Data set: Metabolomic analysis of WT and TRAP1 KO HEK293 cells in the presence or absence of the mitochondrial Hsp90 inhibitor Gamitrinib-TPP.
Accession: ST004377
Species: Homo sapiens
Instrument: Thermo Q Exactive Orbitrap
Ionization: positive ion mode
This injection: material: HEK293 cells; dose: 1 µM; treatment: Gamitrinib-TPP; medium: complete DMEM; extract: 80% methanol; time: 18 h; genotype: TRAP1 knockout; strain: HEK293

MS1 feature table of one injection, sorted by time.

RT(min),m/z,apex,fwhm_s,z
10.44,172.116,4.8e4,13,-
10.44,93.045,4.5e4,12,-
10.44,236.113,4.4e4,24,-
10.44,146.980,4.4e4,11,-
10.44,140.107,4.1e4,15,-
10.44,284.992,3.4e4,5,-
10.44,112.087,3.2e4,11,-
10.44,242.284,3.1e4,9,-
10.44,172.152,3.0e4,10,-
10.44,141.066,3.0e4,7,-
10.44,111.068,1.8e4,5,-
10.46,245.080,1.9e5,11,-
10.46,300.987,1.2e5,10,-
10.46,96.056,4.0e4,7,-
10.46,306.030,4.0e4,16,-
10.46,129.138,3.8e4,11,-
10.46,311.146,3.4e4,6,-
10.46,146.019,3.2e4,7,-
10.46,75.055,3.1e4,18,-
10.46,259.025,2.9e4,9,-
10.46,105.074,2.4e4,9,-
10.48,447.984,5.0e4,6,-
10.48,234.054,4.8e4,9,-
10.48,228.196,3.5e4,13,-
10.48,170.989,3.3e4,5,-
10.48,144.102,3.3e4,9,-
10.48,279.005,3.3e4,9,-
10.48,128.082,2.4e4,6,-
10.50,171.981,6.0e4,10,-
10.50,150.091,4.9e4,13,-
10.50,133.105,4.6e4,13,-
10.50,126.074,4.2e4,16,-
10.50,139.087,3.2e4,10,-
10.50,127.050,2.8e4,7,-
10.50,330.072,2.3e4,7,-
10.50,100.050,2.0e4,10,-
10.50,239.149,1.9e4,11,-
10.52,382.038,2.2e5,8,-
10.52,485.070,1.5e5,7,-
10.52,507.053,9.6e4,7,-
10.52,210.054,6.3e4,6,-
10.52,189.123,5.0e4,9,-
10.52,178.123,3.7e4,11,-
10.52,218.113,3.2e4,4,-
10.52,207.088,3.0e4,9,-
10.52,296.996,2.9e4,6,-
10.52,123.074,2.6e4,7,-
10.52,384.034,2.5e4,5,-
10.52,230.122,2.3e4,10,-
10.54,441.997,2.3e5,20,-
10.54,188.004,2.3e5,5,-
10.54,273.018,2.1e5,14,-
10.54,196.073,1.8e5,17,-
10.54,404.020,1.8e5,10,-
10.54,274.090,1.6e5,6,-
10.54,239.139,1.5e5,8,-
10.54,215.069,1.2e5,10,-
10.54,757.081,1.2e5,7,-
10.54,198.097,1.1e5,7,-
10.54,332.956,1.1e5,7,-
10.54,192.086,9.7e4,7,-
10.54,588.994,9.4e4,6,-
10.54,839.022,8.5e4,13,-
10.54,190.107,8.2e4,10,-
10.54,381.079,7.8e4,11,-
10.54,362.101,7.5e4,11,-
10.54,144.065,7.1e4,11,-
10.54,257.023,6.9e4,7,-
10.54,457.970,6.1e4,10,-
10.54,610.085,5.8e4,6,-
10.54,116.107,5.7e4,20,-
10.54,797.054,5.7e4,7,-
10.54,610.975,5.4e4,7,-
10.54,156.138,5.1e4,15,-
10.54,237.037,3.1e4,7,-
10.54,310.974,2.8e4,8,-
10.54,103.050,2.8e4,5,-
10.54,163.071,2.6e4,10,-
10.56,163.978,2.3e5,15,-
10.56,308.091,2.2e5,5,-
10.56,219.097,2.1e5,7,-
10.56,126.016,1.7e5,11,-
10.56,246.097,1.5e5,7,-
10.56,253.032,1.1e5,12,-
10.56,150.000,1.1e5,11,-
10.56,196.064,1.1e5,5,-
10.56,194.084,1.0e5,5,-
10.56,151.053,8.0e4,6,-
10.56,607.537,7.6e4,5,-
10.56,111.026,7.3e4,7,-
10.56,230.044,6.0e4,11,-
10.56,209.987,5.6e4,7,-
10.56,126.029,5.3e4,7,-
10.56,116.118,5.2e4,7,-
10.58,234.097,2.4e5,12,-
10.58,198.010,1.8e5,11,-
10.58,670.044,1.6e5,9,-
10.58,376.051,1.5e5,12,-
10.58,108.011,1.0e5,10,-
10.58,94.053,7.8e4,20,-
10.58,151.096,7.8e4,14,-
10.58,386.092,7.4e4,5,-
10.58,200.007,7.2e4,6,-
10.58,406.015,5.5e4,5,-
10.60,781.083,1.6e5,9,-
10.60,775.073,1.5e5,8,-
10.60,501.067,1.5e5,7,-
10.60,550.061,1.2e5,16,-
10.60,596.545,9.4e4,6,-
10.60,718.022,9.4e4,6,-
10.60,626.080,9.2e4,6,-
10.60,196.007,8.5e4,5,-
10.60,131.162,8.4e4,6,-
10.60,482.522,6.7e4,5,-
10.62,149.077,1.8e5,5,-
10.62,283.049,1.8e5,7,-
10.62,501.050,1.8e5,6,-
10.62,585.554,1.8e5,6,-
10.62,79.228,1.5e5,8,-
10.62,718.058,1.5e5,8,-
10.62,875.072,1.4e5,7,-
10.62,817.039,1.4e5,12,-
10.62,720.019,1.3e5,20,-
10.62,181.037,1.3e5,7,-
10.62,79.006,1.3e5,9,-
10.62,343.006,1.2e5,5,-
10.62,395.047,1.2e5,6,-
10.62,79.450,1.2e5,13,-
10.62,660.063,1.0e5,12,-
10.62,78.784,3.8e4,6,-
10.64,551.061,2.5e5,11,-
10.64,553.058,2.4e5,13,-
10.64,450.047,2.0e5,7,-
10.64,287.043,1.7e5,7,-
10.64,607.057,1.7e5,11,-
10.64,567.012,1.2e5,17,-
10.64,79.227,6.5e4,11,-
10.64,79.005,5.8e4,13,-
10.66,787.074,2.3e5,9,-
10.66,789.072,1.7e5,8,-
10.66,130.062,1.6e5,7,-
10.66,194.010,8.2e4,12,-
10.68,497.059,2.4e5,12,-
10.68,84.041,1.8e5,5,-
10.68,442.059,1.8e5,8,-
10.68,647.135,1.6e5,6,-
10.68,127.019,1.5e5,12,-
10.68,435.989,8.5e4,15,-
10.68,85.028,8.4e4,13,-
10.68,605.061,8.1e4,12,-
10.68,266.109,4.8e4,19,-
10.70,85.052,2.3e5,18,-
10.70,272.091,1.9e5,9,-
10.70,75.031,1.8e5,8,-
10.70,305.103,9.3e4,7,-
10.70,389.056,7.3e4,12,-
10.70,112.039,6.4e4,20,-
10.70,92.011,5.2e4,7,-
10.72,320.074,2.3e5,8,-
10.72,74.023,1.7e5,6,-
10.72,716.025,1.3e5,20,-
10.72,658.065,7.6e4,13,-
10.72,79.449,4.7e4,12,-
10.74,463.979,1.6e5,20,-
10.74,332.956,1.6e5,8,-
10.76,463.051,2.4e5,7,-
10.76,128.071,1.9e5,12,-
10.76,543.174,1.7e5,8,-
10.76,172.074,1.7e5,19,-
10.76,208.027,9.2e4,18,-
10.76,344.041,5.4e4,15,-
10.78,80.049,2.1e5,6,-
10.78,332.029,1.7e5,7,-
10.78,485.033,9.6e4,7,-
10.78,102.078,6.9e4,13,-
10.80,122.096,2.3e5,34,-
10.80,167.021,1.8e5,8,-
10.80,440.142,1.6e5,8,-
10.80,331.092,1.3e5,7,-
10.80,462.124,8.2e4,8,-
10.80,718.021,7.6e4,13,-
10.81,137.046,1.7e5,11,-
10.81,171.095,1.7e5,318,-
10.81,484.105,1.7e5,11,-
10.81,354.011,1.5e5,7,-
10.83,294.118,2.2e5,11,-
10.83,130.037,2.0e5,15,-
10.83,128.107,1.6e5,32,-
10.83,391.284,1.4e5,7,-
10.85,147.031,2.4e5,12,-
10.85,331.101,1.1e5,9,-
10.85,79.228,3.5e4,6,-
10.87,132.066,1.9e5,11,-
10.87,375.065,1.8e5,7,-
10.87,130.064,1.3e5,7,-
10.87,121.069,4.7e4,11,-
10.89,250.051,2.1e5,13,-
10.89,247.166,1.9e5,27,-
10.89,87.044,1.8e5,11,-
10.89,214.091,1.6e5,21,-
10.89,306.957,9.3e4,4,-
10.89,121.974,5.1e4,10,-
10.91,82.945,1.8e5,8,-
10.91,101.060,1.7e5,11,-
10.91,360.091,1.2e5,7,-
10.91,301.112,1.2e5,7,-
10.91,136.076,1.1e5,43,-
10.91,338.111,1.0e5,9,-
10.91,250.996,1.0e5,8,-
10.91,85.052,9.4e4,5,-
10.91,225.087,9.2e4,7,-
10.91,316.100,7.9e4,6,-
10.91,336.068,4.6e4,5,-
10.93,171.017,2.3e5,6,-
10.93,306.062,2.2e5,16,-
10.93,345.075,1.9e5,8,-
10.93,192.998,1.6e5,7,-
10.93,159.157,1.6e5,102,-
10.93,214.021,1.5e5,7,-
10.93,323.093,1.2e5,10,-
10.93,72.081,1.1e5,10,-
10.93,152.049,1.1e5,11,-
10.93,151.097,8.9e4,31,-
10.93,120.003,8.8e4,5,-
10.93,164.029,8.3e4,6,-
10.93,227.944,8.3e4,6,-
10.93,142.948,7.9e4,5,-
10.93,307.113,7.7e4,10,-
10.95,87.055,1.9e5,13,-
10.95,100.112,1.4e5,13,-
10.95,708.080,1.3e5,16,-
10.95,234.983,1.1e5,7,-
10.95,322.106,9.6e4,7,-
10.95,233.066,8.8e4,7,-
10.95,97.040,8.2e4,34,-
10.95,116.034,8.2e4,7,-
10.95,375.151,7.7e4,7,-
10.95,96.922,7.7e4,10,-
10.95,170.092,7.3e4,17,-
10.95,326.012,7.1e4,8,-
10.95,94.053,6.5e4,24,-
10.95,340.111,6.4e4,11,-
10.95,289.049,6.3e4,13,-
10.95,327.008,6.1e4,5,-
10.95,513.127,6.0e4,6,-
10.95,106.086,5.9e4,4,-
10.95,79.990,5.6e4,5,-
10.95,203.114,5.4e4,5,-
10.95,331.060,5.3e4,8,-
10.95,412.106,2.6e4,10,-
10.97,103.087,1.8e5,29,-
10.97,413.102,1.5e5,10,-
10.97,156.083,9.7e4,17,-
10.97,208.014,7.3e4,6,-
10.97,228.196,7.0e4,13,-
10.97,158.096,6.7e4,33,-
10.97,144.066,6.6e4,22,-
10.97,328.043,5.8e4,15,-
10.97,156.138,4.8e4,39,-
10.97,207.088,4.7e4,37,-
10.97,133.105,4.5e4,30,-
10.97,170.118,4.4e4,38,-
10.97,161.092,3.9e4,16,-
10.97,169.079,3.8e4,4,-
10.97,147.168,3.6e4,4,-
10.97,270.017,3.6e4,10,-
10.99,139.050,6.8e4,28,-
10.99,499.162,5.5e4,11,-
10.99,94.065,5.4e4,52,-
10.99,110.060,4.2e4,29,-
10.99,227.102,4.1e4,11,-
10.99,233.113,3.7e4,19,-
10.99,129.139,3.4e4,24,-
10.99,82.052,3.4e4,5,-
10.99,140.082,3.2e4,25,-
10.99,151.086,2.5e4,24,-
10.99,184.108,2.5e4,5,-
10.99,229.067,2.3e4,5,-
10.99,111.066,2.1e4,25,-
11.01,274.089,7.2e4,16,-
11.01,333.177,6.5e4,13,-
11.01,230.186,4.7e4,14,-
11.01,485.147,4.4e4,7,-
11.01,244.191,4.3e4,9,-
11.01,391.193,4.1e4,10,-
11.01,521.144,3.2e4,12,-
11.01,392.287,3.1e4,21,-
11.01,156.085,3.0e4,19,-
11.01,155.081,2.9e4,21,-
11.01,112.051,2.9e4,25,-
11.03,435.085,6.2e4,12,-
11.03,411.052,5.4e4,14,-
11.03,89.071,4.7e4,486,-
11.03,73.788,3.7e4,11,-
11.03,855.149,3.6e4,11,-
11.03,276.166,3.4e4,7,-
11.03,144.102,3.1e4,24,-
11.03,833.167,2.3e4,7,-
11.03,478.108,2.3e4,7,-
11.03,73.901,2.0e4,6,-
11.05,246.079,1.1e5,24,-
11.05,73.789,9.2e4,11,-
11.05,126.074,5.4e4,27,-
11.05,661.215,5.2e4,10,-
11.05,241.227,4.5e4,28,-
11.05,213.142,4.1e4,49,-
11.05,182.032,4.0e4,27,-
11.05,507.129,3.8e4,7,-
11.05,312.137,3.7e4,12,-
11.05,188.128,3.3e4,22,-
11.05,100.039,3.2e4,20,-
11.05,168.077,3.1e4,21,-
11.05,702.072,3.0e4,12,-
11.05,288.119,2.9e4,11,-
11.05,149.071,2.6e4,25,-
11.05,286.076,2.5e4,12,-
11.05,168.066,2.2e4,6,-
11.05,156.087,1.8e4,9,-
11.05,76.232,1.8e4,6,-
11.07,189.087,8.4e4,16,-
11.07,156.070,8.4e4,19,-
11.07,639.233,7.5e4,9,-
11.07,369.067,5.7e4,14,-
11.07,542.199,4.6e4,12,-
11.07,287.121,4.2e4,11,-
11.07,211.069,4.1e4,10,-
11.07,108.068,3.5e4,28,-
11.07,139.087,3.4e4,34,-
11.07,329.005,2.8e4,26,-
11.07,111.092,2.6e4,27,-
11.07,168.123,2.6e4,25,-
11.07,164.107,2.4e4,18,-
11.07,457.067,2.4e4,11,-
11.07,82.776,2.4e4,7,-
11.07,223.058,2.2e4,21,-
11.07,387.106,2.1e4,11,-
11.07,85.028,1.7e4,7,-
11.07,169.097,1.6e4,16,-
11.10,294.129,4.4e4,12,-
11.10,124.059,3.9e4,28,-
11.10,363.187,3.7e4,13,-
11.10,77.281,3.4e4,17,-
11.10,342.073,3.3e4,10,-
11.10,329.041,2.9e4,17,-
11.10,160.097,2.7e4,22,-
11.10,345.096,2.4e4,6,-
11.10,100.051,2.3e4,9,-
11.10,175.108,2.2e4,11,-
11.10,764.075,2.1e4,6,-
11.10,173.165,1.8e4,11,-
11.12,206.077,1.9e5,106,-
11.12,199.039,4.1e4,36,-
11.12,142.086,4.0e4,24,-
11.12,150.076,3.9e4,11,-
11.12,320.091,3.8e4,10,-
11.12,479.246,2.7e4,16,-
11.12,366.151,2.6e4,11,-
11.12,152.082,2.3e4,26,-
11.12,409.088,2.3e4,6,-
11.12,137.065,2.3e4,27,-
11.12,154.123,2.2e4,19,-
11.12,176.092,2.0e4,17,-
11.14,480.117,3.8e4,10,-
11.14,123.092,3.2e4,28,-
11.14,135.102,3.0e4,25,-
11.14,210.087,3.0e4,10,-
11.14,198.168,2.9e4,22,-
11.14,365.137,2.7e4,11,-
11.14,389.178,2.5e4,14,-
11.14,361.100,2.4e4,18,-
11.14,106.053,2.0e4,9,-
11.14,228.111,1.6e4,9,-
11.14,182.081,1.5e4,19,-
11.16,266.123,8.5e4,15,-
11.16,345.127,6.7e4,15,-
11.16,320.218,3.0e4,17,-
11.16,265.931,2.3e4,10,-
11.16,125.107,2.3e4,28,-
11.16,117.102,2.3e4,28,-
11.16,213.113,2.3e4,22,-
11.16,204.134,2.1e4,18,-
11.16,124.024,2.1e4,15,-
11.16,290.065,2.0e4,9,-
11.16,133.086,1.9e4,25,-
11.16,239.149,1.9e4,19,-
11.16,378.116,1.6e4,11,-
11.18,323.145,7.0e4,14,-
11.18,249.096,6.2e4,14,-
11.18,209.969,2.7e4,10,-
11.18,318.065,2.6e4,16,-
11.18,248.160,2.1e4,14,-
11.18,172.072,2.1e4,13,-
11.18,122.081,2.0e4,18,-
11.18,254.069,1.6e4,15,-
11.20,165.988,7.0e4,13,-
11.20,120.056,4.1e4,25,-
11.20,260.027,3.6e4,13,-
11.20,334.996,3.1e4,8,-
11.20,133.097,2.4e4,24,-
11.20,271.021,2.2e4,8,-
